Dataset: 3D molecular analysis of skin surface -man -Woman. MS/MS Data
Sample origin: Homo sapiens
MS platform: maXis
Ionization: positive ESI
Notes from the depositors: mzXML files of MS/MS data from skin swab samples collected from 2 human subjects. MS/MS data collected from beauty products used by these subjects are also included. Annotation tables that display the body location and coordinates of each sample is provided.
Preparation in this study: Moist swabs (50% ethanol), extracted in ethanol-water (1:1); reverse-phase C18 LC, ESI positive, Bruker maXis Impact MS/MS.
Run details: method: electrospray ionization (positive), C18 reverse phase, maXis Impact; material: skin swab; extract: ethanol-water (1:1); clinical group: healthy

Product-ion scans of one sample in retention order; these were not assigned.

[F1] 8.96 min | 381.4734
mz=134.9978 | intensity=59
mz=158.9614 | intensity=57
mz=163.0160 | intensity=90
mz=167.0008 | intensity=100
mz=179.1506 | intensity=87
mz=246.7235 | intensity=90
mz=313.8943 | intensity=56
mz=379.1424 | intensity=59
mz=379.1857 | intensity=71
mz=379.2129 | intensity=62

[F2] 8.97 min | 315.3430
mz=107.0106 | intensity=100
mz=115.0201 | intensity=62
mz=183.1732 | intensity=81
mz=226.9428 | intensity=85
mz=241.9275 | intensity=54
mz=245.0604 | intensity=96
mz=246.1113 | intensity=75
mz=249.9124 | intensity=75
mz=313.1966 | intensity=94
mz=313.3164 | intensity=60

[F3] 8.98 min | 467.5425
mz=265.7415 | intensity=70
mz=316.8619 | intensity=70
mz=341.6932 | intensity=64
mz=345.6613 | intensity=66
mz=353.1672 | intensity=78
mz=428.0905 | intensity=72
mz=428.2305 | intensity=65
mz=458.6638 | intensity=80
mz=465.1877 | intensity=81
mz=465.3271 | intensity=100

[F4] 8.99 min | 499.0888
mz=135.0947 | intensity=22
mz=155.1954 | intensity=31
mz=226.9519 | intensity=100
mz=298.9278 | intensity=23
mz=362.9225 | intensity=25
mz=389.2122 | intensity=18
mz=463.2736 | intensity=19
mz=466.8394 | intensity=22
mz=467.2867 | intensity=22
mz=497.2480 | intensity=23

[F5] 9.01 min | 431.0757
mz=144.0568 | intensity=16
mz=158.9622 | intensity=27
mz=226.9492 | intensity=100
mz=245.0686 | intensity=20
mz=252.8737 | intensity=17
mz=362.9270 | intensity=16
mz=401.2288 | intensity=15
mz=429.1813 | intensity=15
mz=429.3020 | intensity=16
mz=429.3677 | intensity=18

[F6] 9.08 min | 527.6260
mz=226.9471 | intensity=41
mz=273.1609 | intensity=25
mz=322.8602 | intensity=26
mz=402.7357 | intensity=25
mz=461.3203 | intensity=26
mz=463.9224 | intensity=27
mz=471.0081 | intensity=28
mz=520.5803 | intensity=26
mz=525.2848 | intensity=100
mz=525.5453 | intensity=26

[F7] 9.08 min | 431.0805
mz=112.0026 | intensity=11
mz=158.9577 | intensity=17
mz=199.1497 | intensity=11
mz=226.9510 | intensity=100
mz=226.9981 | intensity=12
mz=227.9464 | intensity=10
mz=294.9317 | intensity=13
mz=295.0001 | intensity=11
mz=334.8323 | intensity=10
mz=415.2544 | intensity=10

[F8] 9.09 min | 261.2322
mz=172.1088 | intensity=63
mz=176.1497 | intensity=54
mz=179.0002 | intensity=44
mz=217.0778 | intensity=55
mz=235.1433 | intensity=49
mz=245.1053 | intensity=56
mz=259.0790 | intensity=100
mz=259.1043 | intensity=60

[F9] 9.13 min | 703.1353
mz=158.9671 | intensity=20
mz=226.9501 | intensity=100
mz=430.9117 | intensity=20
mz=498.9405 | intensity=18
mz=516.2128 | intensity=22
mz=566.8898 | intensity=24
mz=698.7373 | intensity=19
mz=699.5328 | intensity=34
mz=700.5502 | intensity=19
mz=701.3967 | intensity=20

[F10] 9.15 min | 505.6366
mz=113.1329 | intensity=53
mz=127.1476 | intensity=54
mz=141.1623 | intensity=41
mz=193.1555 | intensity=31
mz=197.2234 | intensity=41
mz=255.2691 | intensity=81
mz=256.2606 | intensity=35
mz=313.3135 | intensity=100
mz=436.7530 | intensity=29
mz=437.2448 | intensity=31

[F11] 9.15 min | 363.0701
mz=97.1224 | intensity=30
mz=158.9637 | intensity=38
mz=169.9517 | intensity=24
mz=226.9504 | intensity=100
mz=227.0342 | intensity=10
mz=294.9934 | intensity=19
mz=303.7241 | intensity=14
mz=358.8121 | intensity=7
mz=361.1111 | intensity=23
mz=361.1436 | intensity=79

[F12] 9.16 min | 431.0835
mz=142.9385 | intensity=8
mz=165.0971 | intensity=11
mz=172.9950 | intensity=16
mz=190.9660 | intensity=9
mz=226.9515 | intensity=100
mz=227.9526 | intensity=13
mz=281.2277 | intensity=11
mz=294.9431 | intensity=16
mz=415.2483 | intensity=11
mz=429.3185 | intensity=14

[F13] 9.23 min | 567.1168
mz=158.9632 | intensity=25
mz=224.9371 | intensity=17
mz=226.9494 | intensity=47
mz=362.9207 | intensity=43
mz=430.9124 | intensity=100
mz=431.9185 | intensity=16
mz=526.9221 | intensity=16
mz=534.3354 | intensity=18
mz=564.3345 | intensity=18
mz=565.4191 | intensity=20

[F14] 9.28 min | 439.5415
mz=83.9813 | intensity=22
mz=116.0676 | intensity=16
mz=186.9104 | intensity=17
mz=216.9289 | intensity=15
mz=232.8945 | intensity=16
mz=242.8434 | intensity=19
mz=306.9026 | intensity=20
mz=381.3142 | intensity=14
mz=384.2691 | intensity=16
mz=437.2368 | intensity=100

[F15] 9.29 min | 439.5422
mz=199.0882 | intensity=30
mz=213.1876 | intensity=21
mz=216.8465 | intensity=25
mz=227.9441 | intensity=25
mz=260.1295 | intensity=27
mz=306.8846 | intensity=21
mz=306.9125 | intensity=34
mz=313.9311 | intensity=30
mz=331.0675 | intensity=26
mz=437.2343 | intensity=100

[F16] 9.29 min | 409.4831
mz=107.8782 | intensity=100
mz=135.0039 | intensity=50
mz=270.9783 | intensity=73
mz=270.9828 | intensity=67
mz=287.0337 | intensity=70
mz=343.9160 | intensity=76
mz=348.7634 | intensity=92
mz=375.9510 | intensity=59
mz=378.3430 | intensity=61
mz=407.1768 | intensity=79

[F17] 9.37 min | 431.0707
mz=118.8602 | intensity=10
mz=158.9631 | intensity=7
mz=222.1441 | intensity=9
mz=226.9507 | intensity=100
mz=226.9956 | intensity=7
mz=294.8879 | intensity=14
mz=294.9332 | intensity=10
mz=428.2210 | intensity=8
mz=429.2139 | intensity=8
mz=429.3146 | intensity=20

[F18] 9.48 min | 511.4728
mz=142.9399 | intensity=100
mz=242.9245 | intensity=36
mz=270.9731 | intensity=29
mz=306.9015 | intensity=34
mz=314.8355 | intensity=29
mz=329.1671 | intensity=28
mz=442.2488 | intensity=36
mz=481.2179 | intensity=33
mz=507.3027 | intensity=36
mz=508.3341 | intensity=29

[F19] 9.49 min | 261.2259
mz=183.0462 | intensity=49
mz=229.8713 | intensity=20
mz=244.1759 | intensity=43
mz=259.0148 | intensity=38
mz=259.0724 | intensity=100
mz=259.1116 | intensity=73

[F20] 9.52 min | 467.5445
mz=158.9592 | intensity=60
mz=204.1073 | intensity=65
mz=224.1550 | intensity=60
mz=244.2640 | intensity=76
mz=261.1241 | intensity=75
mz=265.9615 | intensity=100
mz=290.0069 | intensity=76
mz=401.9410 | intensity=72
mz=416.1345 | intensity=71
mz=431.2392 | intensity=76

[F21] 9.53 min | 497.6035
mz=93.0738 | intensity=10
mz=158.9632 | intensity=9
mz=226.9508 | intensity=100
mz=275.1038 | intensity=9
mz=294.9363 | intensity=10
mz=362.9259 | intensity=14
mz=432.0578 | intensity=11
mz=463.2411 | intensity=13
mz=488.2688 | intensity=9
mz=495.2847 | intensity=9

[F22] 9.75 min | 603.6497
mz=135.0004 | intensity=63
mz=207.0286 | intensity=63
mz=226.9498 | intensity=100
mz=265.9545 | intensity=61
mz=537.9202 | intensity=92
mz=566.8998 | intensity=69
mz=600.3832 | intensity=69
mz=600.4901 | intensity=96
mz=601.2807 | intensity=59
mz=602.0275 | intensity=59

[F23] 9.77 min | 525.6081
mz=226.9463 | intensity=24
mz=272.1344 | intensity=33
mz=307.1479 | intensity=26
mz=320.8669 | intensity=33
mz=391.9460 | intensity=28
mz=452.3688 | intensity=25
mz=469.4148 | intensity=30
mz=492.2904 | intensity=25
mz=502.5953 | intensity=33
mz=522.5953 | intensity=100

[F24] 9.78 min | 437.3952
mz=184.8926 | intensity=48
mz=227.2005 | intensity=48
mz=232.9774 | intensity=62
mz=301.2032 | intensity=55
mz=330.9029 | intensity=100
mz=352.8990 | intensity=51
mz=369.9661 | intensity=78
mz=389.1776 | intensity=54
mz=433.1914 | intensity=58
mz=435.2200 | intensity=58

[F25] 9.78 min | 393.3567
mz=75.0222 | intensity=51
mz=99.8718 | intensity=77
mz=133.0972 | intensity=49
mz=201.9351 | intensity=45
mz=207.9540 | intensity=41
mz=226.9498 | intensity=100
mz=295.8092 | intensity=52
mz=334.0959 | intensity=40
mz=391.1661 | intensity=42
mz=391.2136 | intensity=78

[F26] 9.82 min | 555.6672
mz=135.0031 | intensity=53
mz=265.9581 | intensity=55
mz=337.2849 | intensity=53
mz=362.9335 | intensity=49
mz=419.0356 | intensity=57
mz=422.9101 | intensity=56
mz=430.8900 | intensity=82
mz=470.2071 | intensity=49
mz=552.6318 | intensity=100
mz=553.2924 | intensity=58

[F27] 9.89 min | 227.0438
mz=107.0381 | intensity=48
mz=107.0916 | intensity=71
mz=144.0819 | intensity=50
mz=158.0176 | intensity=61
mz=158.9664 | intensity=100
mz=159.9621 | intensity=48
mz=184.0986 | intensity=56
mz=186.7838 | intensity=43
mz=197.1109 | intensity=51
mz=222.0240 | intensity=46

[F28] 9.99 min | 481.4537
mz=143.8436 | intensity=64
mz=310.0010 | intensity=64
mz=366.8922 | intensity=80
mz=381.3669 | intensity=82
mz=412.0526 | intensity=80
mz=442.2878 | intensity=70
mz=460.1577 | intensity=100
mz=478.2293 | intensity=70
mz=479.2712 | intensity=84
mz=479.2970 | intensity=84

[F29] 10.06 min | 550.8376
mz=298.3540 | intensity=71
mz=357.2350 | intensity=59
mz=367.7478 | intensity=100
mz=401.9302 | intensity=51
mz=413.8777 | intensity=53
mz=445.9796 | intensity=54
mz=509.9758 | intensity=78
mz=518.3500 | intensity=54
mz=518.7714 | intensity=66
mz=548.7745 | intensity=87

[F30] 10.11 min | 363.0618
mz=158.9647 | intensity=73
mz=186.9808 | intensity=12
mz=191.7892 | intensity=9
mz=200.0637 | intensity=9
mz=226.9521 | intensity=100
mz=248.9807 | intensity=10
mz=273.1383 | intensity=10
mz=293.1374 | intensity=10
mz=361.1486 | intensity=11
mz=361.1736 | intensity=12
